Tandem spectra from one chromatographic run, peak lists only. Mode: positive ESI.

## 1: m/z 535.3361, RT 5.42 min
          M/Z INTENSITY [%]
===========================
      133.089           100
      102.070            48
      177.117            40
      124.084            31
      155.103            16
      146.098            13
      144.081             6
      131.071             6
      111.075             6
      134.093             5
      166.093             5
      178.119             5
      221.143             4

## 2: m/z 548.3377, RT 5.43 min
          M/Z INTENSITY [%]
===========================
      133.089           100
      177.117            68
      144.080            50
      166.093            28
      102.070            25
      124.084            19
      155.103            17
      146.098            17
      221.144            16
      152.063            13
      131.067            10
      188.108            10
      210.123             9
      137.067             9
      174.077             9
      178.120             8
      175.099             8
      134.093             8

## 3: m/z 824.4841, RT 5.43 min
          M/Z INTENSITY [%]
===========================
      824.485           100
      133.089            28
      177.116            19
      144.080            16
      166.094            15
      821.475            10
      221.144             8
      188.108             7
      210.122             6
      821.981             6
      155.105             5
      822.489             5
      178.120             3
      265.169             3
      199.130             3
      232.136             3
      124.084             3
      136.079             2

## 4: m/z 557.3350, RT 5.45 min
          M/Z INTENSITY [%]
===========================
      133.089           100
      177.116            62
      102.070            33
      124.084            29
      144.080            27
      221.143            19
      146.097            17
      166.094            16
      555.648            16
      155.102            14
      555.313            12
      393.215             8
      188.107             8
      481.268             7
      134.092             7
      437.243             7
      168.110             7
      525.297             6

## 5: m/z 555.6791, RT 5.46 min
          M/Z INTENSITY [%]
===========================
      133.089           100
      177.116            52
      102.070            33
      144.080            27
      124.083            24
      166.094            22
      146.097            16
      221.144            15
      155.102            11
      188.108             8
      437.243             8
      481.272             7
      168.110             7
      175.098             7
      393.217             6
      525.295             6
      349.189             5
      178.119             5

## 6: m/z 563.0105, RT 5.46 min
          M/Z INTENSITY [%]
===========================
      133.089           100
      177.116            77
      144.080            49
      166.093            34
      221.143            23
      188.107            21
      102.070            19
      124.084            16
      146.096            15
      174.077            12
      131.065            12
      196.090            12
      155.103            11
      152.062            11
      210.120             9
      240.116             7
      137.066             6
      393.217             6

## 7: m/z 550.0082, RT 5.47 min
          M/Z INTENSITY [%]
===========================
      133.089           100
      102.069            47
      177.115            45
      124.083            31
      155.101            17
      146.096            17
      144.079            10
      166.093             8
      134.093             6
      221.142             6
      131.070             5
      175.100             5
      117.093             5
      178.120             4
      111.075             4

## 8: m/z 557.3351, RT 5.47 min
          M/Z INTENSITY [%]
===========================
      133.088           100
      177.115            62
      102.069            44
      124.083            39
      144.079            35
      146.096            18
      166.094            15
      221.142            14
      555.643            13
      155.102            12
      437.240            12
      555.309            10
      131.072            10
      481.267             9
      134.092             8
      349.189             7
      188.105             7
      525.294             7

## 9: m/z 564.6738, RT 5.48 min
          M/Z INTENSITY [%]
===========================
      133.088           100
      177.115            53
      102.069            42
      124.083            32
      155.102            21
      146.096            19
      144.079            11
      221.142            10
      166.093             9
      178.119             8
      175.098             7
      188.106             7
      168.109             6
      131.071             6
      134.092             5
      115.077             4
      174.077             4

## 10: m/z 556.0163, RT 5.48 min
          M/Z INTENSITY [%]
===========================
      133.089           100
      177.116            59
      144.080            29
      124.083            28
      102.070            28
      146.096            22
      221.143            16
      166.093            14
      155.101            12
      525.297            10
      168.110             9
      393.216             8
      131.073             8
      481.266             7
      437.244             7
      178.116             6
      175.101             6
      188.105             6

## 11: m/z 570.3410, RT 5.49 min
          M/Z INTENSITY [%]
===========================
      133.088           100
      177.116            79
      144.080            33
      102.070            32
      124.083            24
      166.093            23
      146.097            20
      221.141            18
      155.101            14
      188.106            13
      437.243            10
      481.271             9
      134.092             9
      168.111             9
      175.100             8
      178.118             8
      525.296             8
      393.215             7

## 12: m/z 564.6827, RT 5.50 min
          M/Z INTENSITY [%]
===========================
      133.088           100
      177.115            51
      102.069            46
      124.082            36
      146.096            19
      155.101            16
      144.079             9
      111.074             8
      166.093             7
      221.142             7
      134.091             5
      178.118             5
      188.105             5
      117.093             5
      175.098             4
      168.111             4

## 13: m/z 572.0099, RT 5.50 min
          M/Z INTENSITY [%]
===========================
      133.088           100
      177.115            62
      102.069            48
      144.080            37
      124.083            28
      146.096            20
      221.142            19
      166.092            16
      569.985            14
      188.106            12
      155.101            11
      481.268            10
      570.319            10
      393.214             9
      437.240             8
      134.092             8
      569.324             7
      265.167             7

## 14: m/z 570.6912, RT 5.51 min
          M/Z INTENSITY [%]
===========================
      133.088           100
      177.115            59
      124.082            33
      102.069            30
      144.079            29
      166.094            20
      221.141            19
      146.097            18
      155.102            14
      188.106             9
      437.242             9
      134.091             9
      525.292             8
      175.099             7
      393.216             7
      178.118             7
      349.187             7
      131.072             7

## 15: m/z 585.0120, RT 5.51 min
          M/Z INTENSITY [%]
===========================
      133.088           100
      177.115            70
      144.079            36
      166.093            24
      102.069            22
      124.083            21
      221.141            18
      146.096            15
      188.106            15
      155.101            12
      569.321             9
      525.295             8
      393.214             8
      437.242             7
      210.120             7
      175.098             7
      232.134             6
      349.190             6

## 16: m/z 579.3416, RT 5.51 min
          M/Z INTENSITY [%]
===========================
      133.088           100
      177.115            52
      102.069            43
      124.082            31
      146.096            24
      155.102            18
      144.079            14
      221.143             9
      166.093             9
      131.071             6
      134.091             6
      111.074             5
      178.117             5
      188.105             5
      175.098             5
      168.109             5
      174.076             4

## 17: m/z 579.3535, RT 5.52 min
          M/Z INTENSITY [%]
===========================
      133.087           100
      102.068            54
      177.114            46
      124.082            30
      146.095            18
      155.100            14
      144.078            10
      221.140             8
      134.090             6
      166.092             6
      111.073             5
      131.071             5
      113.061             4
      174.073             4
      117.092             4
      175.098             4

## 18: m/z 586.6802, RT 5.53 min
          M/Z INTENSITY [%]
===========================
      133.087           100
      177.114            68
      144.078            30
      102.068            29
      124.081            27
      146.095            25
      166.091            23
      584.653            16
      221.141            15
      188.103            12
      584.990            11
      155.100            11
      481.261             9
      134.091             9
      569.316             9
      168.107             9
      131.072             8
      437.239             8

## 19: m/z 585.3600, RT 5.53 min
          M/Z INTENSITY [%]
===========================
      133.087           100
      177.114            62
      144.078            31
      124.082            29
      102.068            26
      146.095            20
      166.091            18
      221.140            13
      155.100            13
      188.104            11
      178.116             9
      393.209             9
      569.318             8
      525.290             7
      349.184             7
      168.107             6
      437.237             6
      481.265             6

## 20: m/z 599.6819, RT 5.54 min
          M/Z INTENSITY [%]
===========================
      133.088           100
      177.114            75
      144.078            57
      166.091            31
      221.140            27
      124.081            26
      102.069            23
      146.095            23
      188.104            17
      155.100            13
      178.117            10
      210.118            10
      232.132             8
      131.069             7
      569.315             7
      437.240             7
      481.265             7
      393.214             7

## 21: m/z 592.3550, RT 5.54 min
          M/Z INTENSITY [%]
===========================
      133.087           100
      177.114            58
      102.069            34
      124.082            27
      146.095            18
      144.078            17
      155.100            15
      221.140            11
      166.092            10
      188.104             7
      178.116             6
      134.090             5
      232.130             5
      210.117             4
      168.111             4
      175.096             4

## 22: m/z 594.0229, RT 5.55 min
          M/Z INTENSITY [%]
===========================
      133.086           100
      177.112            54
      102.067            48
      124.081            38
      146.094            22
      155.099            19
      144.076            17
      166.089            12
      134.089            10
      221.139             7
      178.115             7
      131.070             6
      188.102             6
      111.073             6
      168.107             5
      175.095             5

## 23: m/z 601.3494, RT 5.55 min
          M/Z INTENSITY [%]
===========================
      133.086           100
      177.113            72
      144.077            45
      102.067            35
      124.081            25
      146.094            25
      166.089            23
      599.329            20
      221.138            16
      155.099            14
      599.660            13
      393.209            10
      188.103            10
      131.070            10
      437.233             9
      481.260             8
      168.109             8
      178.114             8

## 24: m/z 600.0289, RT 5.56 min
          M/Z INTENSITY [%]
===========================
      133.086           100
      177.112            63
      144.077            46
      102.067            28
      124.080            26
      146.094            22
      166.091            21
      221.137            17
      155.098            12
      188.104            10
      168.106             9
      178.115             9
      210.114             9
      175.095             9
      349.184             8
      131.068             8
      437.234             7
      134.089             7

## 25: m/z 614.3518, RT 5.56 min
          M/Z INTENSITY [%]
===========================
      133.086           100
      177.112            73
      144.076            60
      166.090            38
      102.067            23
      221.138            22
      124.081            20
      188.103            19
      146.094            14
      210.116            14
      232.129            12
      155.099            12
      174.073            10
      254.142             9
      134.088             9
      178.113             9
      175.094             7
      437.235             7

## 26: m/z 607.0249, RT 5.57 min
          M/Z INTENSITY [%]
===========================
      133.086           100
      177.112            52
      102.068            32
      124.080            27
      144.077            21
      155.099            16
      221.139            13
      166.090            13
      146.094            13
      188.102            10
      175.096             6
      210.114             5
      178.114             5
      168.107             5
      131.068             5
      196.087             5
      137.063             4
      174.072             4

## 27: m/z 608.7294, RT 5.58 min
          M/Z INTENSITY [%]
===========================
      133.093           100
      177.121            52
      102.073            45
      124.087            35
      146.102            22
      155.108            19
      144.084            14
      166.097            12
      221.150            12
      134.096             9
      168.115             7
      175.105             6
      131.075             6
      188.112             6
      111.079             5
      178.124             5
      174.081             5
      117.097             5

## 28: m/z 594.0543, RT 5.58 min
          M/Z INTENSITY [%]
===========================
      133.093           100
      177.120            54
      102.072            40
      124.087            30
      155.106            19
      146.102            19
      144.083            12
      131.076            11
      111.079            11
      166.098             9
      221.151             8
      134.095             8
      188.115             6
      175.106             6
      117.097             5
      178.123             5
      168.113             5

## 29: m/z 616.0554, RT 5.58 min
          M/Z INTENSITY [%]
===========================
      133.093           100
      177.121            72
      124.087            35
      144.084            35
      102.073            34
      166.098            25
      188.112            22
      221.150            19
      614.367            19
      155.107            17
      614.033            17
      146.102            15
      175.105            11
      210.126            10
      168.116             8
      349.202             8
      178.125             8
      481.285             8

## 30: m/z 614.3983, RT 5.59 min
          M/Z INTENSITY [%]
===========================
      133.093           100
      177.121            74
      144.084            54
      166.099            39
      102.073            30
      221.151            30
      124.087            28
      146.101            26
      188.113            17
      155.108            14
      134.097            13
      168.115            13
      437.261            11
      210.126            10
      199.135             9
      178.126             9
      175.104             8
      393.226             8

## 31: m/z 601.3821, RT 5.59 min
          M/Z INTENSITY [%]
===========================
      133.093           100
      177.121            66
      166.099            41
      124.086            39
      102.073            31
      144.084            28
      155.109            18
      221.149            18
      146.103            16
      393.227            13
      168.117            13
      599.357            12
      437.256            12
      481.278            10
      525.315            10
      199.104            10
      178.124            10
      134.097             9

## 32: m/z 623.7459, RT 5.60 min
          M/Z INTENSITY [%]
===========================
      622.067           100
      133.094            21
      540.039            14
      177.123            10
      102.073             8
      478.018             7
      124.089             6
      146.103             5
      558.049             5
      476.022             4

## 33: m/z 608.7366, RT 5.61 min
          M/Z INTENSITY [%]
===========================
      133.094           100
      177.123            66
      102.074            57
      124.087            37
      146.103            27
      155.107            23
      144.087            21
      221.152            11
      178.128            10
      134.097            10
      188.116             9
      166.099             9
      131.078             8
      175.108             8
      111.081             7
      168.117             7
      117.097             6
      174.084             6

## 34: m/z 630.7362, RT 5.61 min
          M/Z INTENSITY [%]
===========================
      133.094           100
      177.123            70
      144.086            42
      124.088            33
      102.073            32
      166.100            28
      221.151            23
      146.103            18
      188.115            18
      628.718            17
      155.107            16
      629.049            11
      210.128            11
      393.230             9
      331.192             9
      168.117             9
      131.077             8
      265.182             8

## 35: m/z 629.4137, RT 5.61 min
          M/Z INTENSITY [%]
===========================
      133.094           100
      177.123            66
      144.086            37
      102.073            31
      221.151            27
      166.100            27
      146.102            22
      188.114            20
      124.088            17
      155.109            16
      265.181            10
      134.097             9
      168.116             9
      210.128             9
      117.098             7
      131.077             7
      525.319             7
      613.372             7

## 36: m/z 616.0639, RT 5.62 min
          M/Z INTENSITY [%]
===========================
      133.094           100
      177.123            63
      144.085            33
      146.102            33
      124.088            28
      166.100            27
      102.074            23
      569.349            18
      188.114            16
      614.036            15
      221.152            12
      614.368            11
      168.119            11
      155.109            11
      210.129            11
      481.291            10
       89.067            10
      134.097             9

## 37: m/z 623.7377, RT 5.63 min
          M/Z INTENSITY [%]
===========================
      622.057           100
      540.029            14
      133.092            10
      478.010             5
      177.120             5
      124.086             4
      102.072             4
      558.039             4

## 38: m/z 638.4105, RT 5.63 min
          M/Z INTENSITY [%]
===========================
      133.092           100
      177.120            52
      102.072            40
      124.086            29
      146.100            26
      166.097            19
      155.106            19
      144.084            16
      221.148            13
      188.111            12
      134.096            10
      175.103             9
      131.075             9
      199.132             6
      113.065             6
      232.141             5
      159.107             5
      265.177             5

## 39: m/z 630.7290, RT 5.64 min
          M/Z INTENSITY [%]
===========================
      133.092           100
      177.120            77
      144.083            44
      102.071            31
      146.101            23
      124.086            22
      166.098            20
      210.127            17
      221.147            16
      629.039            15
      628.706            15
      178.125            12
      155.107            12
      190.128            10
      131.075            10
      393.229            10
      265.175             9
      188.112             9

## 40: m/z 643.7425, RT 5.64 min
          M/Z INTENSITY [%]
===========================
      133.092           100
      177.121            84
      144.084            51
      124.086            35
      146.100            33
      102.072            29
      166.097            28
      221.149            27
      188.112            22
      210.128            20
      168.115            19
      117.098            13
      155.105            13
      265.178            12
      131.075            12
      178.123            12
      134.097            11
      331.188             9

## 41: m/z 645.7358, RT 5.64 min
          M/Z INTENSITY [%]
===========================
      133.092           100
      177.120            76
      144.083            43
      166.097            28
      221.148            28
      102.073            27
      124.086            25
      146.100            19
      643.712            16
      188.113            12
      210.126            12
      134.096            12
      393.225            11
      155.106            11
      437.251            10
      175.102            10
      131.076            10
      643.378            10

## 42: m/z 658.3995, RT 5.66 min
          M/Z INTENSITY [%]
===========================
      133.088           100
      177.116            83
      144.079            49
      166.094            40
      221.143            31
      102.069            28
      146.096            25
      188.107            24
      124.083            23
      254.149            15
      168.109            13
      155.101            12
      175.099            11
      210.121            11
      287.152            10
      178.119             9
      199.129             9
      134.091             8

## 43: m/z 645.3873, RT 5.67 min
          M/Z INTENSITY [%]
===========================
      133.089           100
      177.114            78
      124.083            49
      166.092            38
      102.069            36
      188.108            33
      144.079            29
      155.103            25
      221.144            25
      146.097            19
      643.360            18
      168.110            18
      175.098            17
      199.131            14
      210.120            13
      525.301            12
      178.122            12
      569.323            10

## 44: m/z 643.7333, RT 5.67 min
          M/Z INTENSITY [%]
===========================
      133.088           100
      177.115            91
      144.079            55
      166.094            36
      146.098            32
      102.069            27
      221.142            23
      124.082            21
      188.104            21
      210.122            19
      199.134            17
      155.102            15
      393.224            15
      232.132            14
      190.124            14
      175.099            13
      602.029            11
      525.297             9

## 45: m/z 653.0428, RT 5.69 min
          M/Z INTENSITY [%]
===========================
      133.083           100
      177.108            51
      102.065            37
      124.079            31
      146.090            25
      144.073            22
      155.096            21
      134.089            10
      188.096            10
      221.132             9
      159.099             8
      265.162             7
      166.085             7
      168.100             7
      182.060             6
      131.064             6
      595.301             6
      210.111             6

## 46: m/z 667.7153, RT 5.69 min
          M/Z INTENSITY [%]
===========================
      133.083           100
      177.107            68
      124.077            47
      102.066            38
      155.095            25
      144.074            19
      166.086            18
      146.090            18
      188.098            16
      221.133            16
      622.014            16
      134.086            11
      168.102            10
      131.067             9
      175.091             9
      210.113             8
      190.115             8
      178.109             8

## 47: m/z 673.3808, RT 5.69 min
          M/Z INTENSITY [%]
===========================
      133.082           100
      177.107            76
      144.074            69
      221.132            40
      124.078            32
      146.088            29
      166.087            25
      102.066            23
      188.098            17
      155.096            16
      232.123            15
      190.117            11
      168.101            11
      175.093            11
      178.111            10
      375.190             9
      393.199             9
      239.141             9

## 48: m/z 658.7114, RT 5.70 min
          M/Z INTENSITY [%]
===========================
      133.083           100
      177.107            95
      144.074            79
      166.087            61
      221.135            50
      146.090            30
      102.066            27
      265.158            21
      124.080            19
      188.096            18
      393.200            18
      178.113            15
      525.280            15
      283.171            14
      602.001            13
      210.109            13
      243.144            12
      155.094            12

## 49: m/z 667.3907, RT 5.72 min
          M/Z INTENSITY [%]
===========================
      133.084           100
      177.109            65
      102.066            36
      124.078            32
      146.093            26
      155.097            23
      622.014            19
      166.088            18
      188.103            18
      144.074            14
      111.073            13
      199.122            13
      134.089            11
      210.118            11
      117.088            10
      175.092            10
      152.061            10
      243.142             8

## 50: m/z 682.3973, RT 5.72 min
          M/Z INTENSITY [%]
===========================
      133.085           100
      177.109            73
      102.065            52
      221.135            43
      146.092            40
      124.079            32
      144.075            22
      155.097            19
      188.100            17
      166.089            14
      175.095            12
      134.089            11
      152.060            11
      113.059            10
      159.099            10
      168.102            10
      232.128             9
      146.067             9

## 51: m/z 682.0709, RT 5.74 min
          M/Z INTENSITY [%]
===========================
      133.085           100
      177.111            78
      102.066            53
      155.096            28
      221.138            27
      146.095            25
      166.088            22
      144.076            21
      124.080            17
      113.057            15
      168.103            14
      159.103            13
      232.125            13
      622.028            13
      178.116            12
      265.166            11
      437.227            10
      459.276            10

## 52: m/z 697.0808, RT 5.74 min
          M/Z INTENSITY [%]
===========================
      133.085           100
      177.111            59
      102.066            44
      124.080            39
      144.075            33
      155.096            18
      166.087            15
      129.102            11
      146.095            11
      221.137            10
      134.089            10
      117.093            10
      120.080             9
      190.123             9
      196.086             9
      125.083             9
      159.097             8
      210.116             8

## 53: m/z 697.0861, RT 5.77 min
          M/Z INTENSITY [%]
===========================
      133.086           100
      177.111            80
      146.092            43
      124.080            32
      102.068            32
      155.098            30
      136.073            29
      144.079            23
      120.083            21
      111.070            21
      254.143            20
      168.110            20
      166.089            19
      460.230            19
      129.099            17
      221.140            17
      188.104            17
      437.236            17

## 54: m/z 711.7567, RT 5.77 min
          M/Z INTENSITY [%]
===========================
      177.112           100
      133.086            98
      124.080            71
      146.094            62
      155.099            51
      144.077            36
      166.090            34
      102.068            33
      701.387            29
      482.263            24
      152.057            23
      195.124            20
      129.102            19
      117.089            19
      221.135            19
      594.778            19
      285.150            18
      464.243            17

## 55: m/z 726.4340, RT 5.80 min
          M/Z INTENSITY [%]
===========================
      133.086           100
      177.112            77
      124.081            65
      102.067            31
      146.095            30
      129.102            27
      188.101            26
      221.144            23
      131.068            22
      136.075            22
      693.379            21
      120.049            20
      144.075            19
      120.082            18
      110.072            18
      166.093            18
      674.014            17
      229.124            17

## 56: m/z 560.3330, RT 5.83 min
          M/Z INTENSITY [%]
===========================
      177.112           100
      133.086            75
      124.081            57
      146.095            53
      155.098            48
      102.067            42
      240.108            35
      295.188            30
      263.116            30
      188.104            29
      196.085            29
      221.141            28
      183.062            27
      557.281            27
      166.087            25
      210.117            23
      168.110            22
      174.072            22

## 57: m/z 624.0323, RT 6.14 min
          M/Z INTENSITY [%]
===========================
      622.030           100
      540.005            14
      558.014             6
      477.989             5

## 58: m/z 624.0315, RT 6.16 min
          M/Z INTENSITY [%]
===========================
      622.029           100
      540.005            16
      477.989             6
      558.015             5
      475.994             4
      455.987             4

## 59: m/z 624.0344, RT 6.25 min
          M/Z INTENSITY [%]
===========================
      622.030           100
      540.005            16
      477.989             6
      558.018             4

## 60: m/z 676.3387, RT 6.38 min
          M/Z INTENSITY [%]
===========================
      245.095           100
      188.071            83
      104.052            68
      344.163            54
      205.098            51
      217.084            46
      129.103            42
      364.149            29
      203.122            28
      120.081            26
      242.186            24
      542.230            21
      532.289            20
      159.092            18
      316.165            16
      413.181            15
      189.081            15
      300.137            14

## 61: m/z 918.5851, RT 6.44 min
          M/Z INTENSITY [%]
===========================
      129.101           100
      217.137            43
      120.079            37
      187.106            28
      136.076            25
      201.124            23
      183.114            22
      159.092            22
      462.130            21
      245.132            21
      172.118            19
      127.086            19
      330.121            18
      226.123            18
      570.365            18
      695.361            18
      240.134            17
      886.491            17

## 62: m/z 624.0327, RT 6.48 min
          M/Z INTENSITY [%]
===========================
      622.029           100
      540.005            12
      477.988             7
      475.994             4
      558.015             4
      393.971             4

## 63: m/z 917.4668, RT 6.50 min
          M/Z INTENSITY [%]
===========================
      129.103           100
      120.080            51
      187.107            32
      136.075            27
      217.136            27
      110.070            23
      159.093            22
      199.071            21
      209.089            20
      202.079            18
      226.118            18
      261.159            18
      217.081            18
      215.101            17
      543.329            17
      249.120            17
      111.091            17
      199.108            17

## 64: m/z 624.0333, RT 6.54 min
          M/Z INTENSITY [%]
===========================
      622.030           100
      540.006            16
      477.990             7
      558.017             5
      393.971             4

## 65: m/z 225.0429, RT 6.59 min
          M/Z INTENSITY [%]
===========================
      225.044           100
      209.013            77
      191.001            70
      207.033            63
      210.013            29
      211.009            20
      192.998            18
      192.004            15
      208.033            13
      162.967            12
      194.991            11
      212.011            11
      175.978            10
      180.978             9
      137.015             9
      214.986             9
      178.968             8
      151.027             7

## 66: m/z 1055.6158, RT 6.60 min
          M/Z INTENSITY [%]
===========================
      120.081           100
      129.102            99
      187.107            71
      215.102            52
      244.093            37
      159.094            33
      261.161            33
      228.170            29
      231.171            28
      233.165            28
      326.131            27
      226.078            26
      127.086            24
      390.205            24
      201.125            23
      513.307            22
      243.138            21
      285.153            21

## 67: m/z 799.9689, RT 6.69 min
          M/Z INTENSITY [%]
===========================
      129.102           100
      120.082            55
      136.075            37
      173.125            32
      374.203            31
      213.123            29
      181.061            29
      297.151            28
      159.092            26
      213.080            26
      201.121            24
      257.204            24
      116.073            23
      199.072            23
      202.084            23
      195.084            22
      185.087            22
      200.140            22

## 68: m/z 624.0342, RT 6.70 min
          M/Z INTENSITY [%]
===========================
      622.029           100
      540.006            14
      477.988             7
      558.016             5

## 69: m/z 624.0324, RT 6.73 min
          M/Z INTENSITY [%]
===========================
      622.029           100
      540.005            13
      477.988             6
      558.016             6

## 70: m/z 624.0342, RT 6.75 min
          M/Z INTENSITY [%]
===========================
      622.029           100
      540.006            15
      477.989             6
      558.016             5

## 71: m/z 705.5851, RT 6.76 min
          M/Z INTENSITY [%]
===========================
      120.080           100
      644.017            46
      130.063            45
      129.101            43
      136.077            43
      217.103            39
      217.140            37
      110.072            35
      336.179            33
      242.156            33
      167.079            33
      139.084            32
      215.138            32
      232.111            30
      157.097            30
      284.148            29
      385.205            29
      171.112            28

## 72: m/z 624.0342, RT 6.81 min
          M/Z INTENSITY [%]
===========================
      622.029           100
      540.005            15
      477.990             7
      558.015             5

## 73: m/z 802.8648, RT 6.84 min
          M/Z INTENSITY [%]
===========================
      129.101           100
      120.081            91
      136.079            86
      235.107            50
      130.068            47
      185.093            43
      110.073            42
      159.090            35
      259.102            35
      183.149            33
      223.157            33
      229.117            31
      102.058            31
      227.122            30
      309.146            30
      173.128            29
      171.119            29
      500.253            29

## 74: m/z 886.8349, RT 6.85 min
          M/Z INTENSITY [%]
===========================
      129.102           100
      120.080            89
      231.098            51
      159.089            50
      110.071            48
      136.078            47
      199.067            40
      245.080            39
      250.122            38
      811.408            37
      237.127            36
      606.310            32
      185.166            31
      185.126            30
      229.088            30
      312.152            30
      103.053            30
      199.111            30

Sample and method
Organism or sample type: Homo sapiens
Mass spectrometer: maXis
Preparation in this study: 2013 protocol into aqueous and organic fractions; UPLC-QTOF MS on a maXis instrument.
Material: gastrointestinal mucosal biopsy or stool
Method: aqueous extract, maXis
Dataset: Human dataset
Keywords: Human, Gastrointestinal tract
